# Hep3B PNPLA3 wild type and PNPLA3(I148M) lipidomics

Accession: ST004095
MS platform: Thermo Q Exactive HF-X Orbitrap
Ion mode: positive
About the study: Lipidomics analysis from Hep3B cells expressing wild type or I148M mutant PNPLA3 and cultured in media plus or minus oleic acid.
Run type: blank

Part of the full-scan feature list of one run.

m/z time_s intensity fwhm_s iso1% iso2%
731.687 1377 1.7e5 26 - -
267.159 1377 1.3e5 7 - -
291.253 1377 1.2e5 8 - -
698.650 1377 1.2e5 9 - -
482.447 1377 1.2e5 10 - -
308.279 1378 1.2e5 13 - -
608.548 1378 9.2e4 14 - -
1041.928 1379 1.5e5 50 - -
213.160 1379 1.1e5 10 - -
535.545 1379 9.7e4 9 - -
587.550 1380 1.5e5 14 - -
736.541 1380 1.4e5 19 - -
533.541 1380 1.4e5 6 - -
283.226 1380 1.3e5 29 - -
338.217 1380 1.3e5 42 - -
213.148 1380 1.2e5 11 - -
207.159 1381 1.6e5 43 - -
987.889 1381 1.5e5 9 - -
259.206 1381 1.4e5 20 - -
288.253 1381 1.2e5 18 - -
270.243 1381 1.2e5 10 - -
241.180 1381 1.2e5 15 - -
726.612 1381 1.2e5 14 - -
287.201 1381 9.7e4 8 - -
1268.140 1382 1.8e5 24 - -
234.206 1382 1.5e5 53 - -
220.934 1382 1.2e5 9 - -
689.638 1382 1.1e5 10 - -
722.589 1382 1.0e5 14 - -
311.295 1383 1.1e5 4 - -
395.356 1383 1.6e5 10 - -
502.316 1383 1.2e5 10 - -
341.267 1383 1.2e5 22 - -
716.665 1384 1.6e5 42 - -
243.207 1384 1.2e5 11 - -
762.652 1384 1.1e5 6 - -
341.109 1384 1.1e5 10 - -
680.577 1384 9.0e4 7 - -
538.509 1385 1.6e5 26 - -
204.123 1385 1.3e5 55 - -
681.685 1385 1.3e5 10 - -
412.321 1385 1.2e5 7 - -
275.117 1385 1.2e5 15 - -
271.169 1385 1.2e5 5 - -
834.729 1385 1.0e5 9 - -
255.195 1385 8.9e4 8 - -
464.357 1386 1.4e5 16 - -
878.640 1386 1.1e5 10 - -
321.205 1386 1.1e5 9 - -
261.066 1387 1.8e5 88 - -
820.713 1387 1.3e5 8 - -
268.175 1387 1.3e5 8 - -
637.596 1387 1.3e5 36 - -
442.301 1387 1.2e5 10 - -
353.249 1388 1.6e5 76 - -
701.677 1388 1.6e5 11 - -
225.185 1388 1.5e5 56 - -
432.238 1388 1.5e5 14 - -
246.170 1388 1.4e5 43 - -
213.148 1388 1.1e5 17 - -
322.272 1388 9.6e4 4 - -
539.541 1388 9.0e4 5 - -
281.173 1389 1.2e5 10 - -
983.814 1389 1.2e5 36 - -
476.305 1389 1.0e5 6 - -
520.333 1389 8.9e4 5 - -
775.674 1390 1.8e5 16 - -
241.216 1390 1.7e5 105 - -
465.448 1390 1.6e5 30 - -
498.901 1390 1.4e5 37 - -
333.166 1390 1.4e5 8 - -
312.253 1390 1.1e5 11 - -
881.945 1390 9.8e4 11 - -
269.074 1391 1.7e5 22 - -
302.196 1391 1.6e5 44 - -
423.419 1391 1.2e5 44 - -
987.888 1391 1.2e5 20 - -
284.910 1391 1.2e5 18 - -
377.326 1391 1.1e5 16 - -
314.269 1391 1.1e5 13 - -
489.011 1391 1.0e5 11 - -
816.718 1391 1.9e5 80 - -
293.210 1391 1.3e5 12 - -
537.431 1391 1.2e5 7 - -
783.672 1391 1.1e5 8 - -
223.169 1392 1.4e5 57 - -
566.542 1392 1.3e5 16 - -
552.486 1392 1.2e5 10 - -
719.617 1392 1.2e5 66 - -
248.124 1392 1.1e5 15 - -
311.294 1392 8.9e4 7 - -
507.457 1392 8.9e4 7 - -
269.174 1393 1.7e5 7 - -
938.009 1393 1.5e5 39 - -
330.170 1393 1.5e5 11 - -
286.246 1393 1.2e5 27 - -
482.446 1393 1.2e5 6 - -
235.169 1393 1.1e5 9 - -
736.541 1393 1.0e5 27 - -
469.393 1394 1.6e5 86 - -
965.863 1394 1.6e5 70 71 -
221.154 1394 1.4e5 27 - -
237.185 1394 1.3e5 12 - -
449.434 1394 1.2e5 7 - -
761.649 1394 1.2e5 17 - -
707.635 1394 1.1e5 33 - -
399.347 1394 1.0e5 7 - -
425.364 1395 1.7e5 34 - -
330.300 1395 1.5e5 123 - -
308.243 1395 1.3e5 22 - -
1007.862 1395 1.2e5 16 - -
535.545 1395 1.2e5 10 - -
685.436 1395 1.2e5 9 - -
483.272 1395 1.1e5 11 - -
1012.916 1397 1.6e5 12 - -
715.599 1397 1.3e5 14 - -
308.279 1397 1.3e5 15 - -
1285.164 1397 1.1e5 7 - -
369.311 1398 1.7e5 29 - -
274.188 1398 1.5e5 10 - -
602.590 1398 1.5e5 9 - -
271.169 1398 1.4e5 10 - -
224.149 1398 1.1e5 13 - -
408.332 1398 1.1e5 19 - -
540.315 1398 8.9e4 10 - -
239.164 1399 1.9e5 109 - -
209.081 1399 1.6e5 52 - -
652.575 1399 1.2e5 7 - -
274.201 1399 9.3e4 8 - -
401.324 1399 1.6e5 54 - -
386.196 1399 1.5e5 19 - -
252.181 1399 1.4e5 9 - -
401.353 1399 1.3e5 34 - -
305.268 1399 1.3e5 17 - -
294.148 1399 1.1e5 4 - -
409.371 1400 1.4e5 26 - -
241.180 1400 1.4e5 12 - -
804.718 1400 1.1e5 11 - -
777.576 1400 1.1e5 25 - -
300.290 1400 8.9e4 9 - -
439.231 1401 1.6e5 148 - -
353.230 1401 1.2e5 7 - -
637.557 1401 1.1e5 8 - -
299.258 1401 1.1e5 12 - -
365.229 1401 9.7e4 6 - -
834.728 1402 1.5e5 11 - -
465.448 1402 1.3e5 32 - -
293.174 1402 1.1e5 8 - -
216.159 1402 1.0e5 23 - -
209.154 1403 1.8e5 53 - -
389.251 1403 1.2e5 18 - -
302.792 1403 1.1e5 11 - -
457.273 1403 1.1e5 6 - -
994.072 1403 1.1e5 7 - -
679.666 1403 9.4e4 6 - -
609.525 1404 1.7e5 27 - -
256.093 1404 1.3e5 8 - -
216.923 1404 1.2e5 5 - -
677.663 1405 1.5e5 8 - -
266.138 1405 1.4e5 17 - -
257.267 1405 1.2e5 8 - -
255.195 1405 1.1e5 13 - -
616.463 1405 9.7e4 11 - -
280.175 1405 8.8e4 11 - -
507.514 1406 1.5e5 6 - -
594.601 1406 1.5e5 73 - -
428.385 1406 1.8e5 110 - -
302.196 1406 1.6e5 25 - -
216.196 1406 1.6e5 64 - -
246.170 1406 1.4e5 26 - -
321.240 1406 1.4e5 11 - -
258.206 1406 1.2e5 24 - -
742.682 1406 1.0e5 6 - -
518.260 1407 1.8e5 11 - -
761.582 1407 1.4e5 26 - -
274.188 1407 1.3e5 7 - -
715.598 1407 1.1e5 15 - -
314.269 1407 1.1e5 6 - -
336.326 1407 1.1e5 19 - -
304.248 1407 9.4e4 7 - -
577.573 1408 1.8e5 9 - -
442.301 1408 1.4e5 81 - -
319.284 1408 1.2e5 25 - -
288.253 1408 1.2e5 9 - -
535.545 1408 1.0e5 8 - -
538.509 1409 1.7e5 35 - -
270.243 1409 1.2e5 11 - -
286.246 1409 1.0e5 5 - -
237.185 1410 1.3e5 10 - -
449.434 1410 1.2e5 8 - -
432.238 1410 1.2e5 10 - -
642.602 1410 1.2e5 7 - -
496.385 1410 1.1e5 9 - -
564.359 1410 1.1e5 6 - -
798.691 1410 1.0e5 10 - -
297.279 1410 8.1e4 5 - -
423.419 1411 1.3e5 15 - -
1007.862 1411 1.3e5 10 - -
293.174 1411 1.1e5 15 - -
633.635 1411 1.0e5 6 - -
